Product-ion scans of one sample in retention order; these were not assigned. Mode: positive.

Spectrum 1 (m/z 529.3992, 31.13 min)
'59.958','1'
'86.050','4'
'102.058','6'
'103.050','3'
'104.099','68'
'184.080','100'
'258.038','2'
'346.334','3'
'452.193','1'
'511.460','16'
'529.406','54'

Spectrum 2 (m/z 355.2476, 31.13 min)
'56.946','14'
'72.930','63'
'80.910','4'
'91.018','61'
'95.087','5'
'123.085','5'
'165.115','8'
'221.143','5'
'231.176','4'
'249.111','18'
'267.195','11'
'268.984','17'
'277.213','10'
'285.027','100'

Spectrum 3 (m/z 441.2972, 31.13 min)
'95.043','11'
'99.074','100'
'109.102','12'
'123.032','5'
'134.979','6'
'153.005','5'
'159.002','14'
'265.110','12'
'315.204','7'
'327.920','6'
'329.105','10'
'352.060','41'
'381.276','19'
'385.120','16'

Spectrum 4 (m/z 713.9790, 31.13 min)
'382.806','100'
'397.790','32'
'424.729','53'
'425.092','30'
'439.504','18'
'439.874','19'
'466.899','63'
'481.974','35'
'508.934','83'
'512.785','47'
'540.852','28'
'562.864','18'
'576.843','62'
'604.068','60'

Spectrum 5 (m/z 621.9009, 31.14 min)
'236.187','5'
'250.214','10'
'251.196','6'
'262.209','100'
'263.198','78'
'264.190','10'
'280.319','14'
'281.316','9'
'413.931','6'
'455.817','7'
'470.778','7'
'540.000','11'
'585.531','8'
'603.619','21'

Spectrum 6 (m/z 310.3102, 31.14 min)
'57.059','59'
'59.024','91'
'60.090','21'
'70.967','8'
'101.012','100'
'111.114','10'
'114.112','9'
'123.013','8'
'125.139','8'
'135.099','9'
'148.945','11'
'209.137','10'
'265.218','16'
'275.247','10'

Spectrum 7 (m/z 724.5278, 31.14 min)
'96.952','13'
'108.895','13'
'119.053','15'
'129.021','13'
'135.047','17'
'147.072','58'
'187.172','20'
'361.237','100'
'364.236','43'
'541.504','30'
'578.653','24'
'600.490','78'
'607.323','21'
'665.306','18'

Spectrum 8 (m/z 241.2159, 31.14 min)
'54.921','41'
'56.972','100'
'69.042','73'
'71.078','39'
'83.114','54'
'85.025','28'
'97.090','38'
'105.011','46'
'108.978','46'
'121.084','43'
'138.952','34'
'157.074','32'
'213.078','25'
'223.114','76'

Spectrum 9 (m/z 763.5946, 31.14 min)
'124.960','2'
'184.014','100'
'185.119','34'
'186.065','17'
'187.072','3'
'286.270','3'
'746.416','1'

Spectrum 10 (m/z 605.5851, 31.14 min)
'67.064','6'
'81.039','8'
'95.024','6'
'97.083','7'
'109.038','9'
'236.232','12'
'264.155','6'
'299.287','34'
'300.248','52'
'346.343','41'
'347.372','54'
'571.562','100'
'588.351','6'
'588.744','24'

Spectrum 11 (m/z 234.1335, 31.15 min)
'44.927','18'
'55.008','12'
'56.948','12'
'83.063','22'
'88.955','10'
'99.052','7'
'101.074','17'
'111.075','57'
'128.936','7'
'147.032','10'
'155.075','80'
'173.010','100'
'199.210','9'
'217.076','91'

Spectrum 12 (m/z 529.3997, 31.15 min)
'86.049','7'
'87.064','3'
'102.080','5'
'104.071','62'
'105.084','20'
'184.075','100'
'185.075','21'
'257.912','3'
'347.332','2'
'369.297','17'
'389.217','3'
'495.299','5'
'512.460','14'
'512.912','3'

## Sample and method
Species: Homo sapiens
Mass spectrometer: Orbitrap Eclipse
Material: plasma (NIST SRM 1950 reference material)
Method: MS/MS in quadrupole linear ion trap
Project: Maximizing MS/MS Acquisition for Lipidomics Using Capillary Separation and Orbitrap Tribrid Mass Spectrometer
